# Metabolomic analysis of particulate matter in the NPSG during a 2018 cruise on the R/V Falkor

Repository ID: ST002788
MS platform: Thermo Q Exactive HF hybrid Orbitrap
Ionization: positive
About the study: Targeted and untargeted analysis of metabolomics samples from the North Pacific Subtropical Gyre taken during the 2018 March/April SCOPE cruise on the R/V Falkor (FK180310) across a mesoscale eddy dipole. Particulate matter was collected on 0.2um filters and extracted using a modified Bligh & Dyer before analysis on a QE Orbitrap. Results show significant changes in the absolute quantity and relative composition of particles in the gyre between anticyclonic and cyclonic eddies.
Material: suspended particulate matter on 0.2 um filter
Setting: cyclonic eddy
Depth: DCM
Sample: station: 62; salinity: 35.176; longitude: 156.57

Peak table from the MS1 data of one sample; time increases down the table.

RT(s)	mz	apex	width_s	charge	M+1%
181	258.170	5.8e4	53	-	-
181	212.136	5.7e4	13	-	-
181	167.118	5.6e4	27	-	-
182	413.779	1.3e5	10	-	-
182	358.223	5.8e4	25	-	-
183	105.954	1.9e5	20	-	-
183	354.941	1.2e5	20	-	-
183	411.780	7.7e4	9	-	-
183	93.041	6.6e4	25	-	-
183	385.184	5.9e4	26	-	-
183	251.985	5.5e4	5	-	-
184	249.154	2.5e5	21	-	-
184	194.887	1.9e5	15	-	-
184	165.009	9.3e4	24	-	-
184	329.196	7.7e4	259	-	-
184	158.081	7.5e4	102	-	-
184	413.988	6.8e4	12	-	-
184	236.910	6.5e4	9	-	-
184	71.050	6.3e4	21	-	-
184	315.301	5.7e4	10	-	-
184	278.211	5.2e4	9	-	-
184	221.154	4.7e4	7	-	-
184	93.045	8.2e4	26	-	-
184	94.546	6.2e4	14	-	-
184	235.133	4.9e4	6	-	-
187	141.055	7.8e4	306	-	-
187	140.107	5.4e4	6	-	-
188	232.127	8.2e4	21	-	-
188	345.191	5.7e4	42	-	-
189	312.910	7.2e4	24	-	-
189	85.029	5.9e4	14	-	-
189	198.113	5.5e4	12	-	-
190	125.079	6.3e4	13	-	-
190	310.311	5.1e4	9	-	-
191	116.071	1.5e5	33	-	-
191	64.017	6.1e4	12	-	-
192	363.221	6.9e4	71	-	-
192	110.069	5.3e4	12	-	-
193	184.097	5.0e4	6	-	-
194	124.040	1.9e5	17	-	-
194	172.091	1.1e5	19	-	-
194	251.164	9.7e4	437	-	-
194	154.080	9.2e4	16	-	-
194	281.175	6.2e4	69	-	-
194	369.228	6.1e4	7	-	-
194	410.276	6.0e4	11	-	-
194	188.092	5.8e4	39	-	-
194	230.175	5.3e4	8	-	-
194	358.222	5.1e4	7	-	-
194	323.187	4.8e4	8	-	-
195	343.212	6.3e4	17	-	-
195	90.056	6.0e4	30	-	-
195	387.200	5.3e4	7	-	-
195	126.092	5.0e4	7	-	-
197	383.154	1.8e5	23	-	-
197	394.208	6.5e4	18	-	-
197	355.174	6.3e4	113	-	-
197	287.186	5.1e4	7	-	-
197	107.050	5.1e4	7	-	-
198	96.045	4.8e4	14	-	-
200	231.116	6.5e4	47	-	-
201	137.133	5.6e4	52	-	-
201	248.186	5.5e4	38	-	-
201	239.089	5.2e4	5	-	-
201	274.129	4.8e4	16	-	-
202	117.103	9.9e4	24	-	-
202	90.092	5.8e4	16	-	-
203	313.127	7.1e4	166	-	-
203	310.311	5.9e4	50	-	-
203	288.217	4.8e4	5	-	-
204	205.123	6.2e4	28	-	-
204	251.985	5.8e4	27	-	-
204	307.195	5.8e4	41	-	-
204	462.271	5.5e4	15	-	-
204	193.086	5.4e4	23	-	-
204	383.205	5.1e4	10	-	-
204	166.046	4.9e4	17	-	-
204	379.216	4.6e4	6	-	-
205	321.211	6.1e4	24	-	-
206	284.197	5.4e4	7	-	-
206	140.107	4.8e4	17	-	-
207	64.017	6.5e4	14	-	-
207	358.222	5.6e4	11	-	-
207	149.014	4.6e4	6	-	-
208	234.918	7.2e4	17	-	-
209	181.128	1.7e5	22	-	-
209	83.086	6.0e4	46	-	-
209	420.223	5.4e4	24	-	-
209	244.118	5.3e4	26	-	-
209	354.941	5.1e4	15	-	-
209	239.089	5.0e4	7	-	-
210	464.286	6.6e4	43	-	-
210	140.079	6.2e4	23	-	-
210	167.118	5.0e4	10	-	-
210	288.144	4.9e4	6	-	-
210	230.175	4.8e4	9	-	-
211	156.102	1.3e5	451	-	-
211	365.237	5.6e4	11	-	-
211	258.170	5.3e4	19	-	-
212	161.133	6.6e4	42	-	-
212	164.101	6.2e4	17	-	-
212	332.243	4.5e4	5	-	-
213	273.089	8.4e4	16	-	-
213	184.097	6.4e4	57	-	-
213	387.200	5.6e4	26	-	-
215	410.275	4.9e4	8	-	-
216	340.197	7.1e4	83	-	-
216	186.944	6.6e4	77	-	-
216	110.105	5.7e4	31	-	-
217	165.128	9.3e4	447	-	-
217	107.050	5.0e4	8	-	-
217	279.159	5.0e4	6	-	-
217	294.952	1.5e5	248	-	-
217	161.096	9.6e4	487	-	-
217	336.326	7.5e4	101	-	-
217	173.081	6.9e4	74	-	-
217	385.184	6.4e4	63	-	-
217	212.136	5.6e4	27	-	-
218	354.051	6.8e4	32	-	-
218	214.108	6.3e4	43	-	-
218	359.169	6.0e4	15	-	-
218	466.265	6.0e4	44	-	-
218	494.297	5.3e4	5	-	-
219	362.181	7.7e4	112	-	-
219	218.103	6.6e4	40	-	-
219	236.149	6.3e4	17	-	-
219	128.107	6.1e4	33	-	-
219	198.113	5.3e4	6	-	-
219	359.207	4.7e4	4	-	-
220	227.091	6.7e4	96	-	-
220	362.254	6.7e4	7	-	-
220	315.301	6.6e4	49	-	-
220	323.187	5.2e4	9	-	-
220	235.133	5.2e4	10	-	-
220	220.155	5.2e4	32	-	-
222	343.212	6.4e4	29	-	-
222	143.049	5.6e4	21	-	-
222	274.129	5.4e4	20	-	-
222	309.169	5.3e4	9	-	-
223	167.143	8.2e4	460	-	-
223	406.208	5.3e4	18	-	-
223	287.185	5.0e4	5	-	-
223	351.221	4.9e4	11	-	-
224	288.144	5.7e4	14	-	-
224	393.232	5.2e4	11	-	-
226	122.105	6.3e4	5	-	-
226	321.211	6.2e4	18	-	-
226	107.050	4.9e4	9	-	-
226	84.056	4.7e4	11	-	-
226	90.092	4.6e4	10	-	-
227	144.138	5.5e4	8	-	-
227	200.128	4.8e4	8	-	-
227	265.144	4.5e4	6	-	-
228	241.004	7.4e4	24	-	-
228	525.086	7.0e4	6	-	-
228	85.029	6.4e4	12	-	-
228	140.079	6.0e4	51	-	-
228	64.017	5.1e4	13	-	-
228	355.212	4.8e4	8	-	-
229	433.095	1.6e5	14	-	-
229	449.090	1.0e5	15	-	-
229	141.114	7.5e4	19	-	-
229	121.030	6.8e4	14	-	-
229	157.123	5.0e4	11	-	-
230	358.223	6.3e4	27	-	-
230	313.045	5.8e4	25	-	-
230	142.087	5.5e4	13	-	-
230	345.191	4.9e4	7	-	-
231	97.102	4.8e4	25	-	-
232	240.142	5.6e4	5	-	-
233	120.033	1.1e5	17	-	-
234	147.081	7.7e4	156	-	-
234	232.191	6.8e4	55	-	-
234	258.170	5.5e4	15	-	-
235	273.170	7.5e4	240	-	-
235	143.049	5.3e4	5	-	-
235	278.212	4.9e4	5	-	-
235	218.103	4.7e4	5	-	-
235	284.295	4.6e4	8	-	-
236	362.254	5.7e4	43	-	-
237	71.050	6.5e4	112	-	-
238	235.133	6.2e4	23	-	-
238	221.154	5.8e4	88	-	-
238	193.086	5.5e4	31	-	-
238	137.133	5.3e4	6	-	-
238	120.973	4.7e4	11	-	-
239	117.103	2.1e5	4	-	-
239	101.108	1.3e5	6	-	-
239	90.056	8.7e4	108	-	-
239	288.217	5.3e4	13	-	-
239	236.149	5.3e4	18	-	-
239	149.082	5.2e4	5	-	-
240	198.113	6.6e4	44	-	-
240	452.250	5.8e4	20	-	-
240	110.105	5.4e4	13	-	-
240	167.118	5.1e4	8	-	-
240	88.040	5.1e4	7	-	-
241	110.069	6.1e4	12	-	-
242	323.187	4.9e4	10	-	-
243	265.143	5.4e4	23	-	-
